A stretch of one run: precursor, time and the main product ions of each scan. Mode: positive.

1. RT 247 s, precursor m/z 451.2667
# m/z	relative abundance
163.1041	12
175.1145	14
177.1088	10
199.1620	12
237.2097	11
242.1054	13
251.1244	10
275.1261	16
293.1252	11
309.1664	27
336.1827	12
399.2914	17
413.2076	10
432.2245	13
433.2624	23
433.2968	13
449.2474	22
451.2639	100

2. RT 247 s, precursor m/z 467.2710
# m/z	relative abundance
101.0589	36
113.0559	39
117.0852	35
177.1161	37
195.1329	36
215.1228	75
225.1071	47
228.1072	34
241.1407	47
251.1223	52
261.1090	36
277.0290	34
293.2104	37
303.1795	48
308.1857	55
447.2039	40
465.2362	60
465.2665	100

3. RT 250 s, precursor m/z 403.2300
# m/z	relative abundance
168.0699	11
176.1532	15
193.0484	41
209.0745	13
224.1257	10
229.1453	16
234.1034	10
237.0759	22
245.1330	14
248.0011	11
261.1612	10
295.2415	12
305.1028	10
317.3086	11
359.0754	12
385.0944	11
387.2381	26
403.2307	100

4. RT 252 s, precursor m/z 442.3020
# m/z	relative abundance
99.0471	12
107.0896	11
133.0827	10
143.1064	63
144.1078	15
161.1374	10
163.1083	11
179.1200	11
192.0783	10
229.1478	16
277.2022	12
295.1739	12
303.0976	10
303.1349	10
347.1841	13
396.0110	14
425.2739	100
442.3004	44

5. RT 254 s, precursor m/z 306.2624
# m/z	relative abundance
98.1112	10
137.0393	12
165.0913	16
166.1073	9
169.1290	8
189.1270	18
201.1176	9
215.2164	11
247.1349	12
249.1142	8
258.2415	38
270.1776	13
277.0420	15
289.1469	6
289.2339	11
304.2303	9
304.2867	7
306.2614	100

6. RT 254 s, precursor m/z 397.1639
# m/z	relative abundance
147.0444	26
165.0573	27
175.0390	62
176.0384	33
201.1648	31
203.1262	23
229.1240	22
230.1456	26
235.1537	24
245.1180	100
246.1202	69
251.1351	22
257.1137	21
327.0887	36
327.1661	26
361.2348	23
379.2527	39
380.2393	27

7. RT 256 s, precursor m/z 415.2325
# m/z	relative abundance
93.0694	9
97.1035	11
125.0988	37
131.0518	11
159.0790	9
189.1090	24
211.1457	9
217.1292	7
227.1283	10
235.0851	8
235.1353	8
259.1666	9
289.1727	7
305.0916	7
395.2394	7
397.2277	15
413.3071	7
415.2302	100

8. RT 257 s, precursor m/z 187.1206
# m/z	relative abundance
155.1104	35
163.1191	32
170.1225	38
181.1250	34
187.1193	100

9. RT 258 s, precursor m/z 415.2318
# m/z	relative abundance
85.0852	31
125.0986	55
153.0906	39
175.1025	22
181.0422	22
195.1115	30
221.0974	18
221.1412	20
223.1700	21
227.1202	31
236.1345	23
263.1124	22
267.1555	37
273.1447	19
361.2330	19
361.2787	21
379.2059	21
415.2262	100

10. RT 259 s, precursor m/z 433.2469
# m/z	relative abundance
99.0420	20
125.0957	20
135.1200	19
151.0765	24
160.0509	26
171.1040	39
174.0266	21
183.1039	32
189.1090	35
225.1100	21
227.1281	100
228.1295	50
245.1384	35
297.1647	25
415.2433	67
416.2389	26
431.1950	32
431.2380	27

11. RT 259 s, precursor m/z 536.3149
# m/z	relative abundance
80.0527	24
133.0712	32
133.0870	67
155.1032	35
175.0978	43
177.1137	100
178.1255	25
215.1869	25
233.1118	25
266.1618	28
309.1668	24
437.2534	24
520.3240	26
533.2982	26
533.3291	29
533.3971	28
534.2527	31
534.3138	77

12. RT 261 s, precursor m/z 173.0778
# m/z	relative abundance
112.0085	12
114.0924	14
150.9411	8
173.0807	100

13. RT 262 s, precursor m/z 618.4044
# m/z	relative abundance
79.0573	5
133.0839	16
135.0789	4
143.1075	32
145.0597	5
175.1112	6
177.1130	7
181.1161	4
190.1102	6
197.1096	5
213.0275	5
264.1657	4
329.0065	6
476.0269	4
545.2602	5
601.3729	23
602.3937	5
618.4044	100

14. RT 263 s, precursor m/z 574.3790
# m/z	relative abundance
87.0459	24
133.0862	100
151.0900	23
164.0879	21
177.1126	33
180.1046	22
183.1440	21
210.1205	20
221.1317	21
229.1384	31
247.1030	19
417.2245	20
449.1665	21
468.2404	21
489.2615	21
517.3133	23
556.3824	20
558.3725	21

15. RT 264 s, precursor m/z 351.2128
# m/z	relative abundance
147.0870	12
186.1239	7
188.1076	6
195.0982	8
195.1362	5
237.1206	8
251.1547	5
259.0916	6
268.1637	7
273.0503	7
307.1212	10
309.1217	11
322.1957	6
328.1679	9
334.2072	6
334.2311	9
349.2018	14
351.2143	100

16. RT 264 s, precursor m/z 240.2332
# m/z	relative abundance
89.0602	59
97.0997	52
114.0889	49
149.1347	41
200.1012	72
223.1206	100

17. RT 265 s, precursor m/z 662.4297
# m/z	relative abundance
89.0600	5
95.0848	6
125.0601	5
133.0827	6
143.1067	25
161.1026	6
177.1069	6
177.1268	5
213.1193	5
221.1455	7
233.1156	7
245.1407	5
275.1639	4
283.1702	7
361.2026	5
645.3952	10
646.4108	7
662.4277	100

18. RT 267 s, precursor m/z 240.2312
# m/z	relative abundance
166.1207	100
195.1232	46
199.0471	67
200.1773	79
223.2090	100

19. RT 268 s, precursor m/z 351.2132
# m/z	relative abundance
96.0867	27
151.1100	20
183.1087	35
254.1785	22
266.0338	25
278.2269	25
290.0883	23
297.1538	36
325.2439	25
333.2468	21
335.2621	28
336.7533	15
349.1531	16
349.1960	39
351.2098	100

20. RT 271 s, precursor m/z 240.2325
# m/z	relative abundance
99.0795	100
163.0763	44
173.9898	44
177.1110	34
181.1228	55
205.1914	25
223.2133	50

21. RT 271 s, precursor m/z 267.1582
# m/z	relative abundance
110.1037	7
151.0863	19
163.1472	25
165.1199	31
223.1432	12
233.1493	18
249.1494	28
249.1752	17
250.2189	22
263.0793	9
265.2179	14
267.1557	100

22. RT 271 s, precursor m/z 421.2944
# m/z	relative abundance
143.1089	18
144.1098	13
157.1035	14
174.1339	14
177.0927	21
193.0780	12
207.9838	14
233.0402	15
243.1644	11
253.1461	13
350.1907	11
363.2402	12
375.9010	12
403.2766	11
404.2845	13
419.1738	11
419.2438	17
421.2938	100

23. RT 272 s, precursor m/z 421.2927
# m/z	relative abundance
118.0907	9
122.0660	9
164.1136	8
165.0823	9
171.1370	10
181.0784	8
187.1546	9
199.1335	10
205.0892	7
265.1826	8
279.1498	8
294.1160	8
305.2492	11
383.0689	9
386.1937	8
403.2791	11
419.2552	12
421.2950	100

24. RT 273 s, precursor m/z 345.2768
# m/z	relative abundance
93.0729	5
105.0362	5
107.0842	7
128.0604	9
128.1161	5
152.1227	6
159.1033	6
163.0776	8
164.0762	5
185.1152	5
226.2161	100
227.2189	13
240.2281	12
249.1550	7
293.2094	8
328.2415	5
343.2089	24
345.2728	62

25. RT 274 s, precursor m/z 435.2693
# m/z	relative abundance
95.0484	11
95.0859	10
143.1095	11
171.1281	11
177.1260	20
179.1390	10
217.1432	17
223.0899	11
237.1500	15
252.1987	16
297.1703	24
315.1796	10
319.1973	12
383.2304	11
405.2249	12
433.2301	13
433.4427	11
435.2673	100

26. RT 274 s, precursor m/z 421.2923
# m/z	relative abundance
95.0478	12
102.0568	18
160.0692	10
169.1233	13
203.1070	17
211.1247	14
228.1995	17
239.1512	13
240.2341	10
251.1301	12
261.1007	10
263.0874	24
378.2425	11
404.2566	13
419.2054	11
419.2373	28
419.2891	15
421.2971	100

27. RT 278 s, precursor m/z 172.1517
# m/z	relative abundance
112.0745	19
114.0907	72
128.1071	56
140.1065	31
142.1204	100
161.1252	21
168.1342	27
170.1573	7

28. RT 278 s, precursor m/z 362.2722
# m/z	relative abundance
126.0575	12
147.1156	14
161.0995	14
240.2328	100
241.2408	27
245.0712	11
248.1593	9
261.1994	11
262.2136	25
271.2062	7
280.0178	14
296.1931	9
298.2043	15
307.2744	19
309.2090	8
323.1661	11
335.2365	12
353.2504	6

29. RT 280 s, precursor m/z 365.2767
# m/z	relative abundance
123.0397	5
126.0557	5
240.2281	5
240.2452	4
245.0558	2
262.2106	14
263.2113	11
285.2121	5
307.2543	11
307.2762	12
308.2667	3
347.2237	5
363.1932	4
363.2265	4
365.2753	100

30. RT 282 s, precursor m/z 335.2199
# m/z	relative abundance
99.0455	4
135.1167	5
141.0873	6
149.0599	4
151.0983	6
216.1205	4
228.2011	9
237.1183	5
257.1755	5
290.2151	4
308.2302	5
319.1883	3
333.2218	3
335.2180	100

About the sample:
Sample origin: Homo sapiens
Mass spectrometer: maXis
Preparation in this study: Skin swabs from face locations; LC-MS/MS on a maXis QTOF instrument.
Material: facial skin swab
Treatment: Colgate facial cleanser
Time: day 1, 24 hours after first use
Dataset: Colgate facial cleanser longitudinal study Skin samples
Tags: Facial cleanser, skin, temporal
Accession: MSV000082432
